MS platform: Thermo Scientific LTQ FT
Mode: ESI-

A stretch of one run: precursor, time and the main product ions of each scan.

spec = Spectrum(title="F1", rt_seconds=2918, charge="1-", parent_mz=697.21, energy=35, peak_list=[
    (653.95,17),
    (652.99,68),
    (651.22,26),
    (650.26,24),
    (649.34,17),
    (640.65,28),
    (638.83,47),
    (620.19,27),
    (618.91,53),
    (600.47,26),
    (599.37,75),
    (594.29,21),
    (593.10,100),
    (537.99,36),
    (460.19,17),
    (347.90,65),
    (304.08,26),
    (207.02,33)
])

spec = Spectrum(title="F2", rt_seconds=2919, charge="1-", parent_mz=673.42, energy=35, peak_list=[
    (657.05,3),
    (655.03,4),
    (640.63,4),
    (628.40,41),
    (627.32,100),
    (626.42,11),
    (625.46,9),
    (606.62,3),
    (605.76,6),
    (604.56,4),
    (603.41,3),
    (594.32,8),
    (593.03,12),
    (536.64,5),
    (526.96,4),
    (524.73,3),
    (391.23,3),
    (215.20,3)
])

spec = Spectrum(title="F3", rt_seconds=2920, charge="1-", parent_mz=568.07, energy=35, peak_list=[
    (525.79,2),
    (525.14,22),
    (522.86,4),
    (521.08,2),
    (508.94,4),
    (500.73,3),
    (498.94,4),
    (476.06,2),
    (467.22,38),
    (431.90,4),
    (425.19,10),
    (407.21,11),
    (348.92,4),
    (347.88,100),
    (303.99,19),
    (219.09,3),
    (207.04,25)
])

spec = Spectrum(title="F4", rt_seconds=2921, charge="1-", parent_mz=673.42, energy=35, peak_list=[
    (655.12,6),
    (651.99,4),
    (637.27,5),
    (628.84,3),
    (628.19,25),
    (627.24,100),
    (625.57,7),
    (622.24,3),
    (607.77,6),
    (606.58,3),
    (604.30,8),
    (603.41,5),
    (593.83,13),
    (592.94,4),
    (580.84,6),
    (546.56,3),
    (537.91,3),
    (536.59,4)
])

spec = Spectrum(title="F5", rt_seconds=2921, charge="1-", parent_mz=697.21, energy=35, peak_list=[
    (652.96,60),
    (652.08,18),
    (640.92,31),
    (638.74,23),
    (628.55,14),
    (627.60,13),
    (619.09,63),
    (601.51,19),
    (600.52,20),
    (599.90,21),
    (599.16,88),
    (592.95,69),
    (560.49,11),
    (537.99,37),
    (494.19,20),
    (347.87,100),
    (304.07,13),
    (207.11,14)
])

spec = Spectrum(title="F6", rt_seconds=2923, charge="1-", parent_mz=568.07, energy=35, peak_list=[
    (525.14,10),
    (523.69,2),
    (522.78,3),
    (521.74,4),
    (507.99,3),
    (500.70,4),
    (499.68,3),
    (482.81,2),
    (467.16,12),
    (425.14,6),
    (407.18,4),
    (347.82,100),
    (304.07,9),
    (218.97,4),
    (206.99,16)
])

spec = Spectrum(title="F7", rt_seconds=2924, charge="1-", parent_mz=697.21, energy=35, peak_list=[
    (653.19,70),
    (640.75,37),
    (638.64,35),
    (629.65,14),
    (626.55,14),
    (620.10,40),
    (618.96,24),
    (601.36,18),
    (600.26,21),
    (599.38,100),
    (593.98,25),
    (593.04,54),
    (538.14,33),
    (460.88,13),
    (347.86,60),
    (304.04,18),
    (270.04,17),
    (207.01,27)
])

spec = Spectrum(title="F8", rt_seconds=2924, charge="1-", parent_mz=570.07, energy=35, peak_list=[
    (526.12,9),
    (524.97,35),
    (523.65,6),
    (502.68,7),
    (501.90,7),
    (500.31,5),
    (468.16,7),
    (467.19,25),
    (432.95,4),
    (425.15,5),
    (407.17,5),
    (349.82,4),
    (348.79,33),
    (347.77,100),
    (305.10,4),
    (304.12,19),
    (221.02,3),
    (206.99,20)
])

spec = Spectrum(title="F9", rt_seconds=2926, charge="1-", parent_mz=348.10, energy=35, peak_list=[
    (305.03,4),
    (304.04,100),
    (290.93,27),
    (208.09,4),
    (207.02,98)
])

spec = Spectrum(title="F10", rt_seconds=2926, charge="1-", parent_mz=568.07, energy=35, peak_list=[
    (521.68,7),
    (508.47,3),
    (506.35,2),
    (500.66,6),
    (498.81,2),
    (488.31,2),
    (467.31,10),
    (425.27,4),
    (407.17,2),
    (348.99,4),
    (347.80,100),
    (304.14,19),
    (207.08,16)
])

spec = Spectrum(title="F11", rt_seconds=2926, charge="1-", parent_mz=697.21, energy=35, peak_list=[
    (653.30,32),
    (652.70,29),
    (650.33,32),
    (640.62,25),
    (629.38,20),
    (619.94,34),
    (619.12,85),
    (600.17,42),
    (599.25,95),
    (592.99,96),
    (582.04,28),
    (560.37,27),
    (559.64,23),
    (541.09,30),
    (538.01,36),
    (493.97,27),
    (347.86,100),
    (304.00,28)
])

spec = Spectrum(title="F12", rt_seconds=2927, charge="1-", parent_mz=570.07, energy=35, peak_list=[
    (538.17,3),
    (525.01,10),
    (523.93,5),
    (511.91,2),
    (502.81,3),
    (501.37,3),
    (500.69,6),
    (468.22,4),
    (467.10,6),
    (406.97,3),
    (349.91,5),
    (348.95,20),
    (347.87,100),
    (305.19,3),
    (304.07,17),
    (209.16,4),
    (207.95,4),
    (207.11,15)
])

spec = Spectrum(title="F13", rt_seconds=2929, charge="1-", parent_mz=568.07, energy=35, peak_list=[
    (521.21,6),
    (508.98,3),
    (500.83,4),
    (498.86,5),
    (484.89,2),
    (424.90,2),
    (347.87,100),
    (324.96,3),
    (304.15,26),
    (206.99,26)
])

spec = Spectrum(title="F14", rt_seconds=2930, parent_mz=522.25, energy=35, peak_list=[
    (476.26,3),
    (475.09,2),
    (464.90,18),
    (326.10,24),
    (325.16,100),
    (294.27,4),
    (293.20,23),
    (278.99,3)
])

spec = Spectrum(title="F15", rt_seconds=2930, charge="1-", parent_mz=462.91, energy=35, peak_list=[
    (416.97,4),
    (415.79,4),
    (405.84,18),
    (404.80,100),
    (403.88,23),
    (402.52,2),
    (394.66,3),
    (372.05,2),
    (221.03,6),
    (218.88,5),
    (162.89,4),
    (160.90,4)
])

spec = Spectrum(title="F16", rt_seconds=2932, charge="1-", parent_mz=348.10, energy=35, peak_list=[
    (304.97,6),
    (303.99,100),
    (290.89,24),
    (278.90,2),
    (208.04,3),
    (207.01,99)
])

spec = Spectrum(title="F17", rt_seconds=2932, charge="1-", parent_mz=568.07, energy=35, peak_list=[
    (548.33,3),
    (521.85,8),
    (521.08,2),
    (506.12,2),
    (498.89,3),
    (467.09,2),
    (348.90,3),
    (347.80,100),
    (324.87,2),
    (304.09,14),
    (218.87,5),
    (207.07,15)
])

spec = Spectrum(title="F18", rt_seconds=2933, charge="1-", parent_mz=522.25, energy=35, peak_list=[
    (476.26,2),
    (475.44,3),
    (465.82,7),
    (464.88,31),
    (463.06,2),
    (452.79,5),
    (326.26,14),
    (325.15,100),
    (294.11,5),
    (293.15,24),
    (279.00,3),
    (213.82,2)
])

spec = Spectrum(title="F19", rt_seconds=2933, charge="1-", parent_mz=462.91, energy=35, peak_list=[
    (447.31,2),
    (443.43,3),
    (415.77,4),
    (405.92,10),
    (404.77,100),
    (403.79,16),
    (394.92,6),
    (372.10,2),
    (220.91,6),
    (218.90,6),
    (160.91,5)
])

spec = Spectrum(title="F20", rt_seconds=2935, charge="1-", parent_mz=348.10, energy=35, peak_list=[
    (305.09,6),
    (303.99,100),
    (290.90,25),
    (278.92,2),
    (208.00,4),
    (206.93,96)
])

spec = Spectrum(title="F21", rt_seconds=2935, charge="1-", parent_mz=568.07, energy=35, peak_list=[
    (522.59,3),
    (521.80,3),
    (508.74,2),
    (506.54,5),
    (501.19,5),
    (500.51,5),
    (498.68,3),
    (354.62,2),
    (348.79,3),
    (347.90,100),
    (320.96,2),
    (304.18,14),
    (206.99,20)
])

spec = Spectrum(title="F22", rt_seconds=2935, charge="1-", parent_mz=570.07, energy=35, peak_list=[
    (551.03,5),
    (532.61,2),
    (523.93,11),
    (522.87,4),
    (502.85,5),
    (501.18,3),
    (446.09,2),
    (434.50,2),
    (349.88,7),
    (348.85,34),
    (347.77,100),
    (305.19,5),
    (304.14,15),
    (220.86,2),
    (208.01,3),
    (207.00,15)
])

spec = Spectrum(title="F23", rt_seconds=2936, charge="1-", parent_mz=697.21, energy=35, peak_list=[
    (654.09,18),
    (653.10,43),
    (650.57,22),
    (649.36,22),
    (640.80,29),
    (638.82,36),
    (628.00,29),
    (618.99,23),
    (601.42,27),
    (600.31,41),
    (599.31,100),
    (594.05,44),
    (593.01,76),
    (538.03,53),
    (459.93,21),
    (347.82,86),
    (304.26,20),
    (206.93,22)
])

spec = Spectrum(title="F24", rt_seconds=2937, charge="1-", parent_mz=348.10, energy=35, peak_list=[
    (305.14,5),
    (304.05,99),
    (290.89,23),
    (208.10,5),
    (206.96,100)
])

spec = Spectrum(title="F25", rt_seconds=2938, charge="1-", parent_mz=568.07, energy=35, peak_list=[
    (522.69,4),
    (521.96,2),
    (521.30,2),
    (508.79,5),
    (506.23,2),
    (500.81,4),
    (497.83,2),
    (347.88,100),
    (304.03,9),
    (207.02,17)
])

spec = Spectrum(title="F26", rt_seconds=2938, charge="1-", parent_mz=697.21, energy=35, peak_list=[
    (679.59,21),
    (654.02,22),
    (653.15,50),
    (640.98,23),
    (640.20,24),
    (638.70,19),
    (628.95,21),
    (619.01,66),
    (600.39,44),
    (599.43,49),
    (593.83,20),
    (592.90,100),
    (540.87,37),
    (538.11,22),
    (504.12,23),
    (494.16,36),
    (347.92,100),
    (304.08,24)
])

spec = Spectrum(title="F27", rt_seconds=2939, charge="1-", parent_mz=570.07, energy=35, peak_list=[
    (525.18,2),
    (524.04,4),
    (522.81,6),
    (512.15,2),
    (501.94,5),
    (500.85,4),
    (484.80,2),
    (432.90,4),
    (350.00,9),
    (348.82,35),
    (347.83,100),
    (305.28,2),
    (304.09,13),
    (221.00,6),
    (207.01,18),
    (162.81,2)
])

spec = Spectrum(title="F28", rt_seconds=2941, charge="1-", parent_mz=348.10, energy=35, peak_list=[
    (305.15,4),
    (304.05,96),
    (290.83,24),
    (278.91,2),
    (208.08,4),
    (206.96,100)
])

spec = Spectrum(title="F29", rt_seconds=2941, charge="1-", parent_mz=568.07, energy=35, peak_list=[
    (522.80,2),
    (521.81,3),
    (521.06,3),
    (500.74,3),
    (499.99,4),
    (347.88,100),
    (304.05,10),
    (218.89,2),
    (206.97,15)
])

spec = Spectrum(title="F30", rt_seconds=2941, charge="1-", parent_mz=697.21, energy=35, peak_list=[
    (679.75,13),
    (663.07,14),
    (653.92,13),
    (652.97,39),
    (652.13,15),
    (651.10,21),
    (649.87,24),
    (640.63,35),
    (628.70,22),
    (627.52,13),
    (618.86,44),
    (601.32,13),
    (599.43,100),
    (594.24,21),
    (593.04,88),
    (561.57,16),
    (538.09,36),
    (347.97,72)
])
